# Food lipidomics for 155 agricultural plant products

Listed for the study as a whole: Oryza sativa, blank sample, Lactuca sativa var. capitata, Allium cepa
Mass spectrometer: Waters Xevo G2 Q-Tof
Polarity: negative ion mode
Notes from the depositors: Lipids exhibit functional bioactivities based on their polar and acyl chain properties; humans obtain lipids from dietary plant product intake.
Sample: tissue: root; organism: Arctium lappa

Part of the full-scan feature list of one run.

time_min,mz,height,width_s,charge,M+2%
5.34,908.562,3.2e2,2,1,-
5.34,673.472,3.1e2,3,-,-
5.34,144.882,2.5e2,4,-,-
5.34,121.040,2.2e2,1,-,-
5.35,324.710,4.0e2,2,-,-
5.35,322.710,3.8e2,2,-,-
5.35,791.416,3.1e2,4,-,-
5.36,197.805,2.5e2,2,-,-
5.36,911.649,2.1e2,2,-,-
5.36,796.598,1.5e2,2,-,-
5.36,669.440,5.5e2,2,-,-
5.36,696.466,5.4e2,3,-,-
5.36,197.812,4.2e2,2,-,-
5.36,758.455,2.3e2,1,-,-
5.36,124.050,2.1e2,3,-,-
5.37,872.677,2.7e2,1,-,-
5.37,769.423,2.3e2,1,-,-
5.37,100.931,1.5e2,1,-,-
5.38,691.435,4.4e2,1,-,-
5.38,937.540,3.6e2,1,-,-
5.38,137.009,2.4e2,3,-,-
5.38,814.557,1.9e2,2,-,-
5.38,729.428,2.0e2,2,-,-
5.38,802.574,1.7e2,1,-,-
5.39,924.650,3.0e2,3,-,-
5.39,134.039,1.6e2,2,-,-
5.39,697.487,4.9e2,3,-,-
5.39,669.451,4.3e2,3,-,-
5.39,873.663,4.0e2,2,-,-
5.39,998.706,4.0e2,2,-,-
5.39,195.812,3.3e2,2,-,-
5.39,718.595,2.1e2,1,-,-
5.39,843.609,2.0e2,3,-,-
5.39,910.647,2.7e2,5,-,-
5.39,106.041,2.5e2,3,-,-
5.39,674.572,2.1e2,2,-,-
5.39,899.695,1.9e2,2,-,-
5.39,743.614,1.8e2,2,-,-
5.39,162.838,1.7e2,4,-,-
5.40,810.601,5.0e2,2,-,-
5.40,134.035,2.0e2,4,-,-
5.40,698.479,1.4e2,4,-,-
5.41,672.570,3.6e2,2,-,-
5.41,197.807,3.4e2,4,-,-
5.41,939.535,3.1e2,2,-,-
5.42,682.597,4.3e2,3,-,-
5.42,974.727,3.2e2,1,-,-
5.42,826.572,2.6e2,3,-,-
5.42,950.632,1.6e2,2,-,-
5.42,873.693,5.4e2,2,-,-
5.42,869.594,5.0e2,3,-,-
5.42,899.656,2.9e2,5,-,-
5.42,673.482,2.1e2,3,-,-
5.42,320.716,1.8e2,2,-,-
5.42,700.590,4.0e2,4,-,-
5.42,667.591,3.8e2,2,-,-
5.42,824.539,3.1e2,1,-,-
5.42,856.603,2.8e2,2,-,-
5.42,750.638,2.1e2,2,-,-
5.42,780.606,1.6e2,4,-,-
5.43,1077.718,3.7e2,3,-,-
5.43,683.595,2.6e2,2,-,-
5.43,673.567,2.1e2,3,-,-
5.43,485.279,3.2e2,1,-,-
5.43,841.585,1.5e2,2,-,-
5.44,672.469,5.0e2,8,-,-
5.44,739.627,4.2e2,2,-,-
5.44,691.436,3.7e2,2,-,-
5.44,898.643,3.6e2,3,-,-
5.44,1001.725,3.4e2,1,-,-
5.44,777.638,2.3e2,2,-,-
5.44,160.842,2.1e2,2,-,-
5.44,855.596,1.5e2,5,-,-
5.44,764.572,5.4e2,4,-,-
5.44,822.606,2.0e2,2,-,-
5.44,790.567,1.6e2,1,-,-
5.45,755.608,4.9e2,2,-,-
5.45,751.620,3.3e2,1,-,-
5.45,672.561,2.6e2,3,-,-
5.45,739.454,1.4e2,2,-,-
5.45,714.626,2.6e2,2,-,-
5.45,760.565,2.6e2,2,-,-
5.45,750.629,2.3e2,3,-,-
5.45,938.533,2.2e2,3,-,-
5.45,793.405,2.0e2,2,-,-
5.45,884.626,1.9e2,1,-,-
5.45,697.475,5.4e2,2,-,-
5.45,137.010,2.8e2,1,-,-
5.45,691.443,2.2e2,1,-,-
5.45,199.805,1.9e2,4,-,-
5.45,187.941,1.6e2,2,-,-
5.46,810.612,4.1e2,4,-,-
5.46,195.811,2.9e2,3,-,-
5.46,100.933,2.0e2,2,-,-
5.46,827.577,1.8e2,2,-,-
5.46,898.657,3.5e2,4,-,-
5.46,174.953,2.6e2,2,-,-
5.46,843.592,2.4e2,3,-,-
5.46,1098.699,2.2e2,3,-,-
5.46,106.040,1.7e2,2,-,-
5.46,814.558,1.5e2,2,-,-
5.47,731.592,2.8e2,3,-,-
5.47,802.559,2.2e2,2,-,-
5.47,130.040,1.4e2,3,-,-
5.47,696.466,5.3e2,5,-,-
5.47,673.470,2.6e2,4,-,-
5.47,855.567,2.1e2,3,-,-
5.47,1099.701,1.9e2,3,-,-
5.47,699.487,1.5e2,2,-,-
5.47,966.573,1.5e2,4,-,-
5.48,937.528,2.8e2,5,-,-
5.48,826.561,2.1e2,2,-,-
5.48,837.620,5.3e2,4,-,-
5.48,713.605,2.8e2,1,-,-
5.48,219.847,1.6e2,3,-,-
5.49,195.815,3.3e2,2,-,-
5.49,975.713,2.2e2,2,-,-
5.49,838.593,1.9e2,1,-,-
5.50,809.613,3.8e2,2,-,-
5.50,955.660,3.6e2,2,-,-
5.50,854.570,3.5e2,1,-,-
5.50,756.615,2.5e2,1,-,-
5.50,899.641,2.5e2,3,-,-
5.50,924.571,1.5e2,2,-,-
5.50,783.591,2.2e2,6,-,-
5.50,810.597,5.1e2,3,1,30
5.50,694.445,4.0e2,1,-,-
5.50,926.558,2.2e2,2,-,-
5.51,882.623,2.9e2,3,-,-
5.51,150.067,2.4e2,2,-,-
5.51,884.630,1.9e2,2,-,-
5.51,800.595,3.4e2,3,-,-
5.51,100.936,1.5e2,2,-,-
5.52,811.598,2.8e2,3,1,-
5.52,944.563,1.8e2,4,-,-
5.52,122.034,1.7e2,3,-,-
5.53,887.618,1.7e2,3,-,-
5.53,909.582,2.4e2,3,-,-
5.53,320.719,2.0e2,3,-,-
5.53,896.564,2.0e2,5,-,-
5.54,696.472,5.5e2,6,-,-
5.54,123.055,4.1e2,3,-,-
5.54,691.425,2.8e2,2,-,-
5.54,866.570,2.0e2,3,-,-
5.54,123.059,1.8e2,3,-,-
5.55,857.596,1.8e2,4,-,-
5.56,1000.719,4.0e2,4,-,-
5.56,842.593,3.1e2,2,-,-
5.56,694.453,4.9e2,5,-,-
5.56,870.615,4.7e2,3,-,-
5.56,944.541,2.3e2,3,1,-
5.56,856.673,1.8e2,1,-,-
5.56,121.041,1.8e2,4,-,-
5.56,219.849,1.8e2,3,-,-
5.57,673.476,2.5e2,4,-,-
5.57,144.878,2.3e2,2,-,-
5.57,880.622,2.0e2,5,-,-
5.57,802.558,1.8e2,2,-,-
5.57,924.648,2.6e2,2,-,-
5.57,793.402,2.3e2,3,-,-
5.57,814.549,2.0e2,1,-,-
5.57,889.671,1.8e2,1,-,-
5.58,842.583,4.5e2,1,1,-
5.58,124.053,1.9e2,2,-,-
5.58,127.050,1.9e2,2,-,-
5.58,322.713,3.3e2,4,-,-
5.58,938.523,2.7e2,2,-,-
5.58,691.440,3.4e2,2,-,-
5.58,872.675,3.4e2,2,-,-
5.58,197.805,2.8e2,6,-,-
5.58,864.648,2.0e2,2,1,-
5.58,699.487,1.5e2,3,-,-
5.59,669.447,5.0e2,5,-,-
5.59,144.882,4.1e2,3,-,-
5.59,769.425,2.1e2,2,-,-
5.59,106.039,1.5e2,4,-,-
5.60,892.623,2.2e2,3,-,-
5.60,673.465,2.5e2,3,-,-
5.60,142.884,2.4e2,3,-,-
5.60,160.839,1.7e2,3,-,-
5.60,137.012,1.6e2,2,-,-
5.61,854.583,3.3e2,4,-,-
5.61,654.579,4.6e2,2,-,-
5.61,672.473,4.5e2,4,-,-
5.61,195.810,2.7e2,2,-,-
5.61,698.483,1.5e2,2,-,-
5.62,670.458,3.1e2,2,-,-
5.62,869.605,5.6e2,3,-,-
5.62,704.587,2.5e2,1,-,-
5.62,910.638,2.1e2,2,-,-
5.62,137.006,1.7e2,2,-,-
5.62,162.836,1.4e2,4,-,-
5.62,182.833,1.4e2,2,-,-
5.63,637.586,5.5e2,3,-,-
5.63,696.462,5.2e2,2,-,-
5.63,1054.745,3.3e2,1,-,-
5.63,769.432,2.8e2,6,-,-
5.63,322.709,2.2e2,2,-,-
5.63,734.448,1.9e2,2,-,-
5.63,874.607,1.9e2,3,-,-
